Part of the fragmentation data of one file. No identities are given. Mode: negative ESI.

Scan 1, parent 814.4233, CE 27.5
**++++ over 50%** 61.9870
**+ up to 4%** 223.1337

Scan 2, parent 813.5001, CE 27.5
**++++ over 50%** 813.5020 / 255.2326
**+++ 15 to 50%** 113.0232 / 85.0280 / 75.0075 / 71.0126
**++ 4 to 15%** 762.9335 / 709.3771 / 596.3903 / 440.6550 / 116.9272 / 99.0370 / 99.0076 / 96.9588 / 87.0078 / 80.9640 / 72.9915 / 59.0124

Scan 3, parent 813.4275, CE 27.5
**++++ over 50%** 209.1176 / 61.9870
**+++ 15 to 50%** 753.4442 / 307.1912 / 289.1811 / 227.1284
**++ 4 to 15%** 754.4411 / 543.2815 / 517.3539 / 445.2086 / 291.1965 / 263.2004 / 253.0926 / 245.1901 / 235.0826 / 211.1332 / 210.1207 / 181.1225 / 165.1279 / 163.1118 / 125.0959 / 101.0231 / 87.0075 / 83.0489 / 75.0074 / 71.0125 / 59.0125
**+ up to 4%** 191.1431

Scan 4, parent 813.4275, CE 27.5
**++++ over 50%** 209.1176
**+++ 15 to 50%** 307.1916 / 289.1808
**++ 4 to 15%** 309.2075 / 253.0928 / 245.1904 / 227.1285 / 225.1121 / 211.1332 / 210.1205 / 207.1022 / 191.1436 / 163.1123 / 109.0644 / 101.0233 / 83.0489 / 71.0125 / 61.9869 / 59.0124
**+ up to 4%** 753.4024 / 308.1949 / 290.1820 / 235.0815 / 185.1175 / 165.1276 / 125.0959 / 113.0228 / 89.0231

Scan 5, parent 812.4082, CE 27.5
**++++ over 50%** 61.9870
**+ up to 4%** 224.1370 / 223.1336 / 59.0125

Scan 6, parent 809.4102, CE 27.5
**++++ over 50%** 309.2072 / 209.1175 / 201.1125
**+++ 15 to 50%** 809.4108 / 291.1964 / 253.0926 / 227.1279 / 211.1335 / 197.1174 / 116.9276 / 96.9586
**++ 4 to 15%** 755.4193 / 729.4017 / 545.2982 / 445.2065 / 437.2053 / 235.0811 / 228.1312 / 223.1337 / 210.1208 / 199.1328 / 171.1017 / 125.0234 / 95.0124 / 85.0279 / 78.9576 / 71.0125 / 59.0125

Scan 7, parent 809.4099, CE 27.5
**++++ over 50%** 327.2174 / 209.1176
**+++ 15 to 50%** 809.4094 / 253.0925 / 235.0812 / 227.1283
**++ 4 to 15%** 563.3068 / 545.2983 / 445.2049 / 328.2203 / 309.2065 / 291.1963 / 229.1431 / 211.1336 / 210.1212 / 197.1176 / 171.1017 / 169.0134 / 161.0445 / 125.0233 / 116.9274 / 113.0232 / 101.0232 / 96.9587 / 89.0231 / 87.0077 / 71.0126 / 59.0125

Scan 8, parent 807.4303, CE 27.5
**++++ over 50%** 293.2115 / 209.1175
**+++ 15 to 50%** 807.4247 / 309.2067 / 253.0925 / 227.1286 / 223.1336 / 211.1333 / 78.9577
**++ 4 to 15%** 790.0998 / 305.1756 / 279.9567 / 197.1183 / 165.1280 / 135.0806 / 111.0803 / 101.0233 / 97.0643 / 83.1179 / 59.0125

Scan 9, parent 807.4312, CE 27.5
**++++ over 50%** 211.1334
**+++ 15 to 50%** 807.4249 / 309.2071 / 293.2116 / 291.1966 / 253.0927 / 225.1130 / 223.1336 / 209.1174 / 207.1018 / 171.1016 / 78.9577 / 71.0125 / 59.0125
**++ 4 to 15%** 445.1984 / 339.6914 / 323.2226 / 292.2019 / 227.1259 / 223.0974 / 197.1173 / 169.0139 / 163.1119 / 113.0229 / 101.0232 / 96.9587 / 85.0281 / 61.9869

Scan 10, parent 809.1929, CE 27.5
**++++ over 50%** 367.1028
**+++ 15 to 50%** 179.0341 / 121.0284 / 72.9918
**++ 4 to 15%** 368.1065 / 277.1078 / 180.0415 / 163.0391 / 122.0367 / 108.0205 / 107.0490 / 97.0646
**+ up to 4%** 305.1029 / 291.0873 / 208.0368 / 207.0292 / 169.0134 / 164.0469 / 161.0232 / 151.0390 / 137.0235 / 135.0441 / 125.0234 / 123.0442 / 112.0518 / 109.0284 / 103.0024 / 93.0333

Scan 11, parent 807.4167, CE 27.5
**++++ over 50%** 305.1757 / 223.1333
**+++ 15 to 50%** 287.1650 / 59.0125
**++ 4 to 15%** 459.2235 / 306.1791 / 253.0930 / 224.1369 / 205.1224 / 195.1375 / 189.1269 / 167.1074 / 165.0910 / 109.0646 / 101.0232 / 95.0490 / 71.0489 / 71.0125
**+ up to 4%** 729.3864 / 493.2965 / 288.1684 / 249.1488 / 243.1751 / 235.0820 / 221.1536 / 205.1590 / 89.0231 / 69.0331

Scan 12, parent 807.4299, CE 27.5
**++++ over 50%** 211.1333
**+++ 15 to 50%** 807.4269 / 447.2240 / 309.2056 / 291.1964 / 253.0934 / 235.0967 / 61.9869
**++ 4 to 15%** 739.4275 / 574.8633 / 471.1853 / 249.1091 / 238.0686 / 225.1117 / 223.1332 / 217.0825 / 209.1172 / 199.1325 / 197.1172 / 169.1228 / 131.9203 / 125.0229 / 120.1152 / 96.9587 / 71.0124

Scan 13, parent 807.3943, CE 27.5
**++++ over 50%** 309.2069 / 209.1176 / 207.1019
**+++ 15 to 50%** 753.4084 / 461.2034 / 291.1963 / 253.0924 / 227.1282 / 225.1126 / 197.1175 / 171.1018 / 109.0647 / 71.0125
**++ 4 to 15%** 807.3936 / 754.4138 / 307.1917 / 293.2130 / 289.1813 / 235.0819 / 211.1333 / 210.1215 / 199.0968 / 181.1223 / 163.1119 / 111.0805 / 101.0233 / 97.0284 / 59.0125

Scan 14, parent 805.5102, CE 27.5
**++++ over 50%** 293.2120
**+++ 15 to 50%** 253.0925
**++ 4 to 15%** 294.2154 / 275.2013 / 223.1334 / 195.1384
**+ up to 4%** 569.4219 / 529.3029 / 256.1316 / 171.1018 / 161.0446 / 113.0232 / 101.0232 / 89.0231 / 71.0125 / 59.0125

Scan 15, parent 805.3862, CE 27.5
**++++ over 50%** 209.1176 / 197.1175
**+++ 15 to 50%** 397.1347 / 227.1284 / 96.9588 / 71.0125 / 59.0125
**++ 4 to 15%** 415.1457 / 379.1241 / 235.0818 / 210.1207 / 201.1125 / 169.1223 / 163.1120 / 125.0234 / 113.0232 / 101.0232 / 89.0231 / 83.0490
**+ up to 4%** 223.1337 / 198.1213 / 179.0553 / 161.0447 / 119.0336 / 97.0283 / 87.0075 / 85.0282 / 81.0333

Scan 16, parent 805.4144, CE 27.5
**++++ over 50%** 805.4057 / 80.9640 / 61.9871
**+++ 15 to 50%** 225.0055 / 211.1331 / 209.1172 / 94.9794 / 78.9577 / 71.0124
**++ 4 to 15%** 659.6442 / 570.1973 / 530.9642 / 401.8759 / 293.2165 / 289.1804 / 253.0922 / 233.1143 / 171.1013 / 164.9850 / 152.9950 / 125.0234 / 121.0283 / 113.0232 / 79.9561 / 70.0865 / 59.0125

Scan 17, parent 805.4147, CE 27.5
**++++ over 50%** 805.4085 / 289.1813 / 211.1334 / 80.9640 / 61.9870
**+++ 15 to 50%** 253.0921 / 223.1332 / 212.1366 / 171.1016 / 169.0135 / 129.0182 / 128.9004 / 125.0232 / 71.0125 / 59.0124
**++ 4 to 15%** 719.4150 / 622.6318 / 289.0704 / 225.0067 / 209.1179 / 128.0344 / 117.9271 / 113.0237 / 101.0232 / 96.9590 / 85.0279 / 79.9561 / 78.9582

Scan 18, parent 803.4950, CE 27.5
**++++ over 50%** 289.1807 / 277.2170
**++ 4 to 15%** 307.1921 / 290.1842 / 278.2208 / 253.0928 / 109.0647 / 71.0125 / 59.0125
**+ up to 4%** 525.2692 / 287.1649 / 271.1692 / 245.1917 / 235.0809 / 195.1382 / 167.1068 / 145.0648 / 127.0752 / 123.0804 / 113.0230 / 111.0439 / 101.0232 / 89.0232 / 71.0488 / 61.9869

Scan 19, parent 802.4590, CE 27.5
**++++ over 50%** 61.9870
**++ 4 to 15%** 277.2174 / 212.1371 / 211.1332
**+ up to 4%** 289.1818 / 279.2246 / 278.2197 / 213.1393 / 59.0125

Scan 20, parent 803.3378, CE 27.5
**++++ over 50%** 96.9589
**++ 4 to 15%** 78.9577
**+ up to 4%** 211.1332 / 79.9560

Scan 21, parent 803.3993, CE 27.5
**++++ over 50%** 211.1334 / 96.9589
**+++ 15 to 50%** 803.3882 / 397.1343 / 307.1918 / 225.1129 / 223.1331 / 209.1176 / 207.1017 / 80.9639 / 71.0125 / 61.9870 / 59.0125
**++ 4 to 15%** 749.4100 / 543.2828 / 325.2019 / 309.2074 / 291.1972 / 253.0916 / 235.0818 / 197.1182 / 183.1383 / 171.1017 / 163.1122 / 116.9272 / 101.0230 / 89.0233 / 79.9561

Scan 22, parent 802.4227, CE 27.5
**++++ over 50%** 61.9870
**+ up to 4%** 211.1336 / 71.0125

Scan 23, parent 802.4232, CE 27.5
**++++ over 50%** 61.9870
**+ up to 4%** 212.1375 / 211.1332

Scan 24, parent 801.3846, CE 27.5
**++++ over 50%** 305.1755 / 223.1334 / 61.9870
**+++ 15 to 50%** 287.1652 / 211.1332
**++ 4 to 15%** 309.2066 / 293.2112 / 291.1955 / 289.1809 / 273.1697 / 253.0930 / 235.0816 / 224.1372 / 212.1368 / 209.1173 / 205.1224 / 197.1181 / 195.1375 / 113.0231 / 85.0283 / 80.9638 / 71.0124 / 59.0125
**+ up to 4%** 748.4080 / 237.1494 / 109.0645 / 95.0492 / 89.0232

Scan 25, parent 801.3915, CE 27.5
**++++ over 50%** 801.3884 / 783.3795 / 233.1542 / 96.9588 / 71.0125 / 59.0125
**+++ 15 to 50%** 784.3831 / 421.2599 / 403.2483 / 397.1354 / 385.2383 / 249.1492 / 211.1332 / 209.1176 / 171.1018 / 125.0961 / 125.0234 / 113.0233 / 101.0231 / 89.0231
**++ 4 to 15%** 221.0654 / 179.0552 / 119.0337 / 87.0074 / 85.0282 / 83.0487 / 83.0123 / 73.0281

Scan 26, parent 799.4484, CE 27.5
**++++ over 50%** 293.2122 / 211.1333 / 209.1176
**+++ 15 to 50%** 309.2066 / 291.1957 / 253.0926 / 227.1281 / 199.1326 / 125.0234 / 61.9869 / 59.0125
**++ 4 to 15%** 447.2227 / 445.2066 / 294.2144 / 292.1983 / 275.2017 / 235.0816 / 223.1323 / 212.1367 / 197.1174 / 195.1384 / 185.1177 / 171.1013 / 169.0138 / 113.0235 / 101.0234 / 89.0233 / 71.0126

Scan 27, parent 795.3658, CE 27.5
**++++ over 50%** 88.9867
**+++ 15 to 50%** 60.9917
**++ 4 to 15%** 209.1177 / 89.0231
**+ up to 4%** 171.1016 / 125.0233 / 88.0026 / 87.0075 / 71.0125

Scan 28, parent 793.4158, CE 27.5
**++++ over 50%** 116.9273
**+++ 15 to 50%** 793.4200 / 309.2063 / 293.2118 / 253.0924 / 227.1281 / 223.1329 / 211.1333 / 209.1173 / 197.1167 / 127.0001 / 126.9032 / 125.0230 / 117.9271 / 116.9714 / 96.9587 / 78.9577 / 73.0281 / 71.0124 / 61.9870 / 59.0124
**++ 4 to 15%** 648.4423 / 185.1181 / 171.1017 / 151.0388 / 112.0050 / 97.0279 / 63.9828

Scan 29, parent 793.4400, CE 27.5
**++++ over 50%** 291.1964 / 223.1333
**+++ 15 to 50%** 59.0125
**++ 4 to 15%** 527.2870 / 459.2235 / 292.1987 / 277.2166 / 253.0931 / 235.0814 / 224.1378 / 205.1226 / 195.1385 / 185.1174 / 125.0959 / 121.1011 / 101.0233 / 89.0232 / 71.0126
**+ up to 4%** 733.4201 / 715.4156 / 273.1855 / 209.1168 / 179.1438 / 171.1010 / 167.1069 / 161.0443 / 113.0233 / 69.0331

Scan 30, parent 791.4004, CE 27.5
**++++ over 50%** 209.1176
**+++ 15 to 50%** 791.3953 / 291.1957 / 227.1286 / 211.1334 / 171.1016 / 116.9274 / 71.0125
**++ 4 to 15%** 527.2861 / 445.2037 / 341.2328 / 309.2074 / 289.1808 / 253.0920 / 225.1121 / 210.1207 / 209.1378 / 201.1136 / 199.0970 / 197.1177 / 125.0961 / 113.0232 / 101.0230 / 96.9588 / 89.0231 / 88.9867 / 61.9870 / 59.0123

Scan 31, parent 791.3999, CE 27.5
**++++ over 50%** 293.2118 / 291.1965 / 209.1175 / 207.1019
**+++ 15 to 50%** 737.4039 / 461.1995 / 305.1754 / 253.0922 / 227.1281 / 225.1129 / 211.1336 / 171.1017 / 163.1115 / 109.0649 / 71.0125 / 59.0124
**++ 4 to 15%** 791.4018 / 309.2080 / 294.2159 / 293.1794 / 287.1647 / 235.0819 / 195.1389 / 135.0801 / 101.0229 / 97.0284 / 89.0232 / 61.9868

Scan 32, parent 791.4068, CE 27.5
**++++ over 50%** 403.1970
**++ 4 to 15%** 404.2012 / 223.1334 / 101.0232 / 89.0232 / 71.0125 / 59.0125
**+ up to 4%** 241.1448 / 179.1432 / 123.0804 / 119.0339 / 113.0234 / 85.0281 / 71.0489

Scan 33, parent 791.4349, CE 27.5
**++++ over 50%** 277.2177 / 209.1176
**+++ 15 to 50%** 791.4348
**++ 4 to 15%** 503.5967 / 293.2118 / 216.0125 / 174.7993

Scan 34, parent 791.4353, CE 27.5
**++++ over 50%** 293.2126 / 211.1333
**+++ 15 to 50%** 791.4432 / 253.0917 / 78.9577 / 70.0138
**++ 4 to 15%** 680.3081 / 551.3289 / 447.2232 / 381.4566 / 307.8185 / 277.2136 / 209.1180 / 152.9948 / 127.9353 / 127.9075 / 71.0125 / 70.0098 / 59.0126

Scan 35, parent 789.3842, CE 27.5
**++++ over 50%** 209.1176 / 171.1018 / 96.9589 / 71.0126
**+++ 15 to 50%** 789.3918 / 309.2073 / 291.1964 / 289.1806 / 253.0930 / 227.1280 / 211.1334 / 207.1019 / 201.1125 / 197.1176 / 87.0075 / 59.0125
**++ 4 to 15%** 397.1331 / 343.2484 / 341.2322 / 327.2170 / 235.0818 / 225.1124 / 199.0966 / 185.1172 / 169.1226 / 163.1117 / 101.0232 / 89.0232

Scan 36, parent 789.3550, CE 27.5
**++++ over 50%** 387.1657
**+++ 15 to 50%** 163.1119 / 59.0125
**++ 4 to 15%** 388.1702 / 119.0338 / 113.0230 / 101.0233 / 89.0231 / 71.0125
**+ up to 4%** 612.8018 / 369.1557 / 300.0246 / 193.0507 / 164.1156 / 147.0798 / 85.0282 / 58.0047

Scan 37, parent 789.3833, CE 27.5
**++++ over 50%** 209.1176
**+++ 15 to 50%** 307.1913 / 227.1285 / 71.0125 / 61.9870
**++ 4 to 15%** 789.3925 / 753.4061 / 729.2777 / 483.0438 / 469.0654 / 327.2169 / 289.1808 / 263.2015 / 253.0927 / 225.1126 / 211.1335 / 210.1207 / 207.1015 / 183.1384 / 171.1015 / 152.9947 / 114.9476 / 113.0231 / 104.9267 / 103.9193 / 83.0488 / 78.9578 / 59.0125

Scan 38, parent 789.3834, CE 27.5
**++++ over 50%** 209.1176
**+++ 15 to 50%** 789.3833 / 307.1910 / 289.1808 / 253.0928 / 227.1279 / 71.0125
**++ 4 to 15%** 753.4000 / 309.2072 / 290.1839 / 245.1904 / 235.0827 / 225.1128 / 211.1346 / 210.1220 / 207.1019 / 197.1173 / 171.1013 / 163.1110 / 113.0232 / 101.0234 / 96.9588 / 75.0073 / 61.9869 / 59.0125
**+ up to 4%** 308.1939 / 135.0801 / 116.9277

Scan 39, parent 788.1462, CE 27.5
**++++ over 50%** 340.0457 / 300.0274 / 214.0138
**+++ 15 to 50%** 447.0929 / 322.0355 / 301.0342 / 285.0401 / 271.0244 / 151.0027
**++ 4 to 15%** 448.0963 / 341.0485 / 313.0349 / 255.0298 / 254.0454 / 243.0294 / 236.0358 / 215.0171 / 212.0345 / 186.0187 / 178.9978 / 125.0233 / 107.0126
**+ up to 4%** 323.0404 / 278.0468 / 169.0134 / 161.0233 / 133.0283 / 65.0019

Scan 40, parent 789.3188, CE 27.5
**++++ over 50%** 387.1659
**+++ 15 to 50%** 59.0125
**++ 4 to 15%** 388.1692 / 207.1022 / 163.1119 / 101.0232 / 89.0232 / 71.0126
**+ up to 4%** 289.0712 / 125.0232 / 119.0337 / 113.0234 / 95.0119 / 85.0280

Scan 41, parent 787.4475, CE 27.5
**++++ over 50%** 209.1176
**+++ 15 to 50%** 309.2071 / 291.1962 / 253.0924 / 227.1283 / 197.1176
**++ 4 to 15%** 310.2109 / 235.0823 / 211.1331 / 210.1209 / 199.1333 / 171.1018 / 169.1222 / 165.1276 / 163.1117 / 83.0489 / 71.0126 / 59.0125
**+ up to 4%** 769.4042 / 341.2330 / 309.2428 / 225.1123 / 113.0232 / 111.0804 / 101.0231 / 96.9590 / 89.0231 / 61.9869

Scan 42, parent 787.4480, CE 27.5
**++++ over 50%** 341.2329 / 209.1176 / 96.9589
**+++ 15 to 50%** 253.0925
**++ 4 to 15%** 342.2361 / 243.1600 / 235.0820 / 227.1283 / 225.1491 / 210.1208 / 193.1225 / 171.1017 / 101.0232 / 97.0647 / 83.0489 / 71.0125 / 59.0125
**+ up to 4%** 533.3477 / 211.1333 / 165.1278 / 163.1117 / 161.0448 / 113.0232 / 89.0232 / 85.0281 / 84.0201 / 79.9562 / 78.9577

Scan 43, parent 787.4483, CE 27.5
**++++ over 50%** 341.2330 / 209.1177
**+++ 15 to 50%** 96.9589
**++ 4 to 15%** 253.0926 / 235.0819 / 227.1283 / 225.1490 / 210.1210 / 201.1125 / 193.1227 / 171.1017 / 163.1121 / 97.0647 / 83.0490 / 71.0125 / 59.0125
**+ up to 4%** 533.3492 / 342.2356 / 243.1596 / 211.1336 / 165.1278 / 161.0448 / 113.0232 / 101.0232 / 89.0231 / 85.0281 / 84.0203 / 81.0331

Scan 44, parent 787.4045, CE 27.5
**++++ over 50%** 787.4103 / 309.2077 / 223.1335 / 209.1177 / 78.9576 / 61.9871
**+++ 15 to 50%** 459.2209 / 293.2129 / 291.1962 / 253.0930 / 235.0818 / 227.1275 / 225.1133 / 211.1334 / 207.1016 / 201.1126 / 197.1172 / 183.1378 / 171.1019 / 163.1119 / 152.9950 / 113.0233 / 71.0126 / 59.0124
**++ 4 to 15%** 751.4172 / 195.1383 / 165.1286 / 87.0076

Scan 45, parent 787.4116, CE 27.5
**++++ over 50%** 209.1176 / 96.9588
**+++ 15 to 50%** 341.2329
**++ 4 to 15%** 253.0925 / 235.0818 / 227.1282 / 225.1489 / 210.1210 / 201.1125 / 193.1229 / 171.1017 / 163.1120 / 101.0231 / 83.0489 / 71.0125 / 59.0125
**+ up to 4%** 342.2359 / 243.1596 / 225.1133 / 211.1333 / 165.1278 / 113.0236 / 97.0646 / 89.0231 / 87.0075 / 85.0281 / 79.9560 / 78.9577

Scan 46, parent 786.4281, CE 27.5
**++++ over 50%** 61.9870

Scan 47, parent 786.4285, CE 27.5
**++++ over 50%** 61.9870

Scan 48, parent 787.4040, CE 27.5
**++++ over 50%** 787.3955 / 309.2071 / 223.1335
**+++ 15 to 50%** 751.4296 / 545.2974 / 459.2214 / 291.1967 / 253.0930 / 235.0825 / 80.9639 / 78.9577
**++ 4 to 15%** 752.4319 / 733.4194 / 527.2879 / 293.2125 / 225.0077 / 224.1363 / 211.1335 / 209.1176 / 205.1226 / 197.1178 / 195.1399 / 113.0233 / 101.0232 / 94.9797 / 79.9561 / 71.0125 / 61.9869

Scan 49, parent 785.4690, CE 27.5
**++++ over 50%** 277.2171 / 197.1177
**+++ 15 to 50%** 59.0125
**++ 4 to 15%** 433.2078 / 278.2212 / 253.0925 / 198.1211 / 169.1228 / 61.9870
**+ up to 4%** 415.1992 / 279.2301 / 235.0819 / 227.1281 / 211.1334 / 209.1160 / 199.1330 / 153.1273 / 113.0234 / 101.0232 / 89.0234 / 83.0491 / 80.9638 / 78.9578 / 71.0126 / 69.0335

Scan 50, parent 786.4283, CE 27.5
**++++ over 50%** 61.9870

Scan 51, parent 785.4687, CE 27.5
**++++ over 50%** 61.9870
**+++ 15 to 50%** 277.2171 / 211.1335
**++ 4 to 15%** 278.2208 / 209.1177 / 185.1175 / 59.0124
**+ up to 4%** 447.2173 / 279.2253 / 253.0930 / 235.0817 / 228.1331 / 227.1286 / 210.1202 / 200.1354 / 199.1345 / 197.1175 / 186.1208 / 113.0232 / 101.0234 / 85.0283 / 82.9597 / 80.9640 / 78.9580 / 73.0281 / 71.0125

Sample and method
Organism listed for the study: Cheniella glauca
Instrument: Q Exactive
Dataset: Reference metabolome of Cheniella glauca, several tissues, redundant spectra removed
